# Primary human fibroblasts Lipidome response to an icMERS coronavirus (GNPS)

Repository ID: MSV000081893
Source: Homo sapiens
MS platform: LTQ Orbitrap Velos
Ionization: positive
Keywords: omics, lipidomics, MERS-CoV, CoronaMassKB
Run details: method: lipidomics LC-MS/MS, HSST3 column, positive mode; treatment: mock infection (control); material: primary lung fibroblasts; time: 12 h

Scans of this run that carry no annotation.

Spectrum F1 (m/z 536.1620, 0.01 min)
- HIGH: 149.044, 281.050, 299.061, 415.035
- MID: 167.055, 223.063, 344.975, 359.028
- LOW: 147.065, 221.084, 225.042, 239.094, 326.964, 341.017, 503.106

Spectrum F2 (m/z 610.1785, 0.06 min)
- HIGH: 355.069
- MID: 149.044, 221.083, 239.094, 281.050, 285.009, 299.061, 400.983
- LOW: 167.055, 225.042, 266.998, 344.975, 373.079, 415.035, 418.994, 489.052

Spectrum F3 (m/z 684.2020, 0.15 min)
- HIGH: 221.084, 341.017, 355.069, 359.028, 429.088
- MID: 149.044, 225.042, 239.094, 281.051, 285.009, 299.061, 400.983
- LOW: 167.055, 223.063, 295.103, 415.037, 418.995, 475.001

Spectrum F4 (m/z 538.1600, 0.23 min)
- HIGH: 149.044, 281.050, 283.047, 299.060, 300.061, 301.058, 417.033
- MID: 151.041, 167.055, 221.083, 223.064, 282.051, 343.015, 346.972, 361.025, 415.036, 416.035
- LOW: 345.975

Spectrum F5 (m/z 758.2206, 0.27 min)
- HIGH: 149.044, 221.083, 225.042, 281.050, 299.061, 341.017, 355.069, 359.027, 415.035
- MID: 167.055, 239.094, 285.008, 344.975, 429.088
- LOW: 223.064, 326.962, 400.989, 475.003

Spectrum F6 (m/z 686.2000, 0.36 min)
- HIGH: 149.044, 221.084, 225.042, 239.095, 341.018, 343.015, 355.068, 356.069, 357.066, 359.028, 360.028, 361.025, 431.085
- MID: 223.077, 285.008, 299.061, 342.018, 429.088

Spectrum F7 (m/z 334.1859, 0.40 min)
- HIGH: 299.289, 316.149, 317.223
- MID: 101.139, 149.127, 155.040, 167.063, 169.150, 171.148, 239.123, 243.204, 274.709, 289.299
- LOW: 153.046, 183.082, 211.253, 217.154, 278.283

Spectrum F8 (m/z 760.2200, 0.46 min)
- HIGH: 149.044, 221.083, 281.050, 299.061, 301.058, 355.068, 357.067, 359.027, 361.025, 417.033, 431.085
- MID: 225.042, 283.048, 300.061, 341.016, 343.016, 415.035, 416.035

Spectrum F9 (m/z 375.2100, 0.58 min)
- HIGH: 315.141, 331.068, 357.267, 358.293
- MID: 169.037, 226.763, 229.133, 263.043, 269.190, 285.065, 287.096, 296.297, 303.133, 313.214, 327.183, 330.287, 339.282, 359.011

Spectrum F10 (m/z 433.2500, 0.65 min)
- HIGH: 98.984, 210.949
- MID: 208.952
- LOW: 212.945, 320.919, 322.915

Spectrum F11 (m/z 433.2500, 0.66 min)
- HIGH: 320.975, 322.889
- MID: 210.941, 318.980, 415.244, 416.253
- LOW: 208.974, 289.199, 321.787, 323.913, 345.123, 356.081, 373.105, 395.073, 397.055

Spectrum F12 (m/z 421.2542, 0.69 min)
- HIGH: 403.258
- MID: 237.017, 275.171, 290.959, 303.149, 336.321, 346.429, 361.192, 363.191, 376.298, 377.154, 379.245, 385.366, 404.014
- LOW: 235.104, 289.267, 319.203, 323.092

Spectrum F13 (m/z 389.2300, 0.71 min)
- HIGH: 329.029, 371.280, 372.290
- MID: 151.195, 191.043, 255.120, 269.178, 279.277, 305.084, 313.224, 318.329, 326.970, 330.132, 344.214, 345.127, 347.052, 348.206, 353.770

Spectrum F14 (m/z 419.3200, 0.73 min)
- HIGH: 127.144, 275.262, 293.307, 359.146, 375.246, 401.216, 402.340
- MID: 149.077, 169.095, 255.090, 300.688, 319.217, 321.080, 357.261, 361.301, 365.373, 383.420, 392.001

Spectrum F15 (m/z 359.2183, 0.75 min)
- HIGH: 299.153, 341.220, 342.222
- MID: 175.078, 185.063, 245.208, 285.103, 313.166, 315.085
- LOW: 188.042, 189.136, 235.178, 271.183, 275.227, 300.086, 316.014, 317.082, 323.237

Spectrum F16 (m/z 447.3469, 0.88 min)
- HIGH: 431.257
- MID: 289.321, 307.346, 429.263
- LOW: 99.136, 127.124, 149.016, 281.200, 343.108, 358.347, 384.783, 387.071, 389.674, 399.407, 403.055, 404.677, 412.270, 430.270

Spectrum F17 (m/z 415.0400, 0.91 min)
- HIGH: 326.965, 397.171
- MID: 227.074, 267.225, 270.231, 283.123, 297.284, 311.225, 355.089, 370.189, 371.111, 380.412, 398.300
- LOW: 209.150, 241.219, 301.243, 338.385, 345.301

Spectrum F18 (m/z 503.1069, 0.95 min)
- HIGH: 281.035, 415.104, 485.452
- MID: 341.140, 409.315, 443.120, 459.017, 484.800, 486.066
- LOW: 221.172, 281.945, 299.084, 371.146, 405.222, 441.129, 445.171, 468.329, 486.731

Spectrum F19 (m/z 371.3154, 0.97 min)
- HIGH: 259.169, 353.184, 355.110
- MID: 129.067, 147.012, 241.204, 283.245, 311.093, 354.100
- LOW: 111.035, 123.063, 209.113, 253.261, 307.376, 313.091, 327.022, 336.320, 339.105

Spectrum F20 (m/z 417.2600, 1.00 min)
- HIGH: 399.220, 400.120
- MID: 267.974, 329.006, 357.069, 359.175, 361.381, 381.425, 382.234, 383.164, 400.903
- LOW: 241.256, 279.042, 331.110, 345.281, 354.265, 358.273, 370.826

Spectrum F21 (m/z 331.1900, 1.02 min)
- HIGH: 253.043, 255.167, 295.179, 303.144, 313.146, 314.286
- MID: 176.931, 205.217, 217.241, 221.146, 242.057, 249.067, 268.179, 271.323, 272.152, 273.198, 289.109, 296.202

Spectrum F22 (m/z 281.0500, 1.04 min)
- HIGH: 281.050
- LOW: 95.085, 109.101, 123.080, 135.117, 137.095, 163.151, 175.111, 208.125, 212.935, 235.131, 236.949, 245.151, 254.960, 263.125, 265.017

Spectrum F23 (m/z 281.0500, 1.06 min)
- HIGH: 245.202, 263.226
- MID: 203.239, 221.222
- LOW: 123.093, 127.133, 154.953, 169.118, 183.174, 187.153, 193.072, 217.168, 223.032, 233.144, 235.225, 237.165, 253.202, 264.187

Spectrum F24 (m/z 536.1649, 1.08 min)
- HIGH: 149.044, 281.050, 299.061, 415.035
- MID: 167.055, 344.975, 359.028
- LOW: 147.065, 221.083, 223.063, 225.042, 239.094, 326.965, 341.017, 355.069, 503.106

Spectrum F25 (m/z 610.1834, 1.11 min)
- HIGH: 355.069
- MID: 149.044, 221.083, 239.094, 281.050, 285.009, 299.061, 400.983
- LOW: 167.055, 225.042, 266.998, 344.975, 415.035, 418.994, 489.054

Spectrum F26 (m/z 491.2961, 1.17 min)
- HIGH: 403.274, 431.234, 473.499
- MID: 243.092, 365.389, 382.246, 406.077, 433.434, 434.038, 445.364, 447.140, 453.421, 455.495, 461.154, 474.420
- LOW: 293.137, 370.237, 404.206

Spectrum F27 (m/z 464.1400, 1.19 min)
- HIGH: 447.184
- MID: 446.519
- LOW: 127.031, 157.031, 171.150, 313.004, 334.296, 341.304, 378.313, 379.335, 404.023, 404.864, 406.843, 419.020, 422.690, 429.318, 445.748, 447.991

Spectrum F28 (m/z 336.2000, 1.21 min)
- HIGH: 318.090, 319.077
- MID: 115.078, 165.112, 169.150, 234.155, 252.169, 273.261, 276.855, 277.878, 300.279, 319.878
- LOW: 143.080, 215.195, 264.165, 285.167, 292.162, 295.025

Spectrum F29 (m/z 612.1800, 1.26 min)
- HIGH: 355.068, 356.069, 357.066
- MID: 149.044, 221.083, 223.080, 239.094, 281.051, 285.008, 286.008, 287.006, 299.061, 301.058, 402.981, 417.033
- LOW: 283.048, 300.060, 420.991

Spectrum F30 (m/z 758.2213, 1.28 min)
- HIGH: 149.044, 221.083, 225.042, 281.050, 299.061, 341.017, 355.069, 359.027, 415.035
- MID: 167.055, 239.094, 285.008, 344.975, 429.088
- LOW: 223.063, 326.964, 400.980, 475.000

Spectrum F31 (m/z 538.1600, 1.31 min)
- HIGH: 149.044, 281.051, 283.048, 299.061, 300.061, 301.058, 417.034
- MID: 150.043, 151.041, 167.055, 221.084, 223.065, 282.051, 344.975, 346.973, 361.025, 416.035
- LOW: 359.028

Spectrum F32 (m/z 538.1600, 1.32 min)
- HIGH: 505.123, 521.170
- MID: 283.003
- LOW: 281.018, 282.100, 520.507

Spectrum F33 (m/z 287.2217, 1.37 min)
- HIGH: 177.075, 269.249
- MID: 171.134, 225.095, 243.121, 251.231, 270.303
- LOW: 175.086, 199.205, 213.199, 223.021, 227.174, 230.023, 233.229, 241.214, 246.017, 249.173, 259.272

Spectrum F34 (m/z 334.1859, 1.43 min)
- HIGH: 115.100, 123.029, 125.138, 149.106, 169.079, 171.108, 276.139, 299.128, 316.266, 317.235
- MID: 99.122, 101.100, 271.300, 286.153, 289.125, 290.056, 291.077, 305.964

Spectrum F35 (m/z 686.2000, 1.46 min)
- HIGH: 149.044, 221.084, 225.042, 341.017, 343.015, 355.069, 357.066, 359.028, 360.028, 361.025, 431.084
- MID: 239.094, 285.009, 299.060, 342.017, 356.069, 429.087, 430.088

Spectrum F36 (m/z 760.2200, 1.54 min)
- HIGH: 149.045, 221.083, 225.042, 281.051, 283.048, 299.061, 300.062, 301.059, 355.069, 357.067, 359.028, 361.025, 415.034, 417.034
- MID: 341.016, 356.069, 416.036, 431.085

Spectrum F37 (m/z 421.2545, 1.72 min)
- HIGH: 385.269, 403.273
- MID: 358.213, 361.235, 362.045, 363.141, 375.260, 376.273, 377.088, 391.278, 404.233
- LOW: 265.086, 291.253, 301.186, 313.182, 337.263, 372.085, 379.059

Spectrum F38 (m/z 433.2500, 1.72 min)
- HIGH: 98.984, 210.949
- MID: 208.952
- LOW: 212.946, 320.918, 322.916

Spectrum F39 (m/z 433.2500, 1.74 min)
- HIGH: 320.960, 322.931
- MID: 210.955, 318.995, 415.221
- LOW: 141.021, 208.964, 213.032, 285.115, 321.999, 324.108, 342.952, 359.134, 389.177, 397.390, 416.343

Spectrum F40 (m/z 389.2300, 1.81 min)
- HIGH: 371.243, 372.285
- MID: 259.249, 279.274, 329.189, 331.217, 345.191
- LOW: 179.171, 238.930, 251.123, 269.272, 276.026, 283.297, 289.057, 316.035, 317.932, 333.406, 353.346

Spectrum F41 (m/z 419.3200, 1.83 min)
- HIGH: 127.094, 275.103, 401.310, 402.334
- MID: 293.233, 359.120
- LOW: 149.093, 153.009, 155.108, 179.052, 301.137, 331.341, 335.067, 337.342, 357.175, 360.229, 375.073, 376.343

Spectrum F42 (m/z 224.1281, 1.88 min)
- HIGH: 178.208, 206.221, 207.131
- MID: 165.103, 177.093, 183.073, 192.117, 196.113
- LOW: 128.118, 167.067, 179.201, 208.133, 210.770

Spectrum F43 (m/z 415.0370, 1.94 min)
- HIGH: 327.042, 355.115, 371.095, 397.144
- MID: 223.172, 273.170, 327.976, 351.003, 353.120, 357.142, 369.112, 398.019
- LOW: 253.180, 283.151, 299.227, 354.332, 356.035, 367.151

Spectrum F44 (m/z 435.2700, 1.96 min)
- HIGH: 322.971, 417.225
- MID: 321.038, 325.004
- LOW: 209.237, 211.040, 235.266, 267.186, 326.005, 356.030, 361.280, 373.183, 375.076, 377.368, 387.184, 400.209, 405.286, 418.446

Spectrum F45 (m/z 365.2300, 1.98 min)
- HIGH: 347.204
- MID: 305.148, 307.290, 321.119, 329.205, 348.137
- LOW: 133.000, 137.147, 165.104, 211.199, 249.221, 251.279, 282.149, 287.152, 322.232, 323.045, 330.343, 335.188

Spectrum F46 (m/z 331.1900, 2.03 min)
- HIGH: 253.031, 313.060
- MID: 205.193, 233.227, 255.063, 271.116, 314.014
- LOW: 161.183, 176.976, 202.152, 231.066, 267.247, 274.168, 282.121, 286.245, 287.135, 289.858, 294.919

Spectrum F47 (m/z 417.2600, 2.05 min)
- HIGH: 357.156, 399.272, 400.325
- MID: 237.184, 327.352, 339.225, 345.235, 354.115, 358.237, 364.441, 371.436, 373.074, 374.248, 381.469, 382.318, 396.334
- LOW: 359.224, 372.331

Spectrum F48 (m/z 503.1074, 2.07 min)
- HIGH: 281.072, 485.271
- MID: 221.221, 341.121, 415.167, 439.920, 443.109, 486.243, 495.402
- LOW: 181.073, 253.181, 269.111, 275.297, 385.387, 441.293, 447.257, 459.006, 468.270

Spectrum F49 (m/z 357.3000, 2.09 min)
- HIGH: 115.100, 245.285, 339.376, 340.254
- MID: 133.131, 209.186, 269.194, 297.067, 298.157, 298.966, 321.267
- LOW: 113.056, 267.205, 283.218, 313.308, 313.975, 326.158, 348.762

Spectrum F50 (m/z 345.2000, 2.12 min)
- HIGH: 285.098, 301.167, 327.219
- MID: 137.071, 203.123, 227.222, 249.146, 271.275, 287.044, 310.205, 328.129
- LOW: 181.141, 261.937, 275.260, 283.054, 297.183, 303.072, 317.255

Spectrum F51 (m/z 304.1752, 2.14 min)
- HIGH: 287.280
- MID: 227.216, 244.058, 269.295
- LOW: 169.954, 177.167, 268.087

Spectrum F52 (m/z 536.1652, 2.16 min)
- HIGH: 149.044, 281.050, 299.061, 415.035
- MID: 167.055, 221.084, 223.063, 344.975, 359.027
- LOW: 147.065, 225.042, 239.094, 326.965, 341.017, 355.069, 503.105

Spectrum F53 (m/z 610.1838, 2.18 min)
- HIGH: 355.069
- MID: 149.044, 221.083, 239.094, 281.050, 285.009, 299.061, 400.983
- LOW: 167.055, 225.042, 266.998, 344.975, 415.035, 418.994

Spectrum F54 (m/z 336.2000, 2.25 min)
- HIGH: 318.246, 319.252
- MID: 201.135, 291.218
- LOW: 101.039, 115.091, 121.114, 131.169, 182.007, 219.226, 251.260, 276.175, 276.865, 279.053, 282.055, 290.272, 301.136, 320.106

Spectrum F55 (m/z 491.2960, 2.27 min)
- HIGH: 403.183, 473.232, 474.121
- MID: 319.083, 363.268, 370.948, 387.328, 405.432, 411.655, 415.362, 428.694, 431.155, 433.371, 443.228, 447.373
- LOW: 324.139, 394.101, 432.188

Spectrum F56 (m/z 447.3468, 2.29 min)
- HIGH: 431.191
- MID: 289.192, 429.232, 430.158
- LOW: 149.101, 307.310, 317.279, 343.156, 387.117, 388.197, 402.310, 406.308, 411.220, 417.396, 432.243

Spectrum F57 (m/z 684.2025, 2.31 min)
- HIGH: 221.083, 225.042, 341.017, 355.069, 359.028, 429.087
- MID: 149.044, 239.094, 281.051, 285.009, 299.061, 400.983
- LOW: 167.055, 223.063, 295.103, 415.033, 418.992, 475.001

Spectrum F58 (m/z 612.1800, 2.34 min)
- HIGH: 355.068, 356.069, 357.066
- MID: 149.044, 221.084, 239.094, 281.050, 285.009, 286.009, 287.006, 299.061, 301.058, 402.981, 417.034, 420.992
- LOW: 222.083, 223.079, 283.048

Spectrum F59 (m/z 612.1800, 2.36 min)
- HIGH: 355.064, 356.049, 357.049
- LOW: 220.991, 268.936, 281.100, 282.044, 283.067, 357.957, 371.181, 372.060, 373.168, 491.123, 579.165, 594.484, 595.282

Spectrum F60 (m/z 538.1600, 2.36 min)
- HIGH: 149.044, 281.050, 283.047, 299.061, 300.061, 301.058, 417.033
- MID: 150.043, 151.041, 167.055, 221.083, 223.064, 282.050, 343.013, 344.975, 346.973, 361.025, 415.035
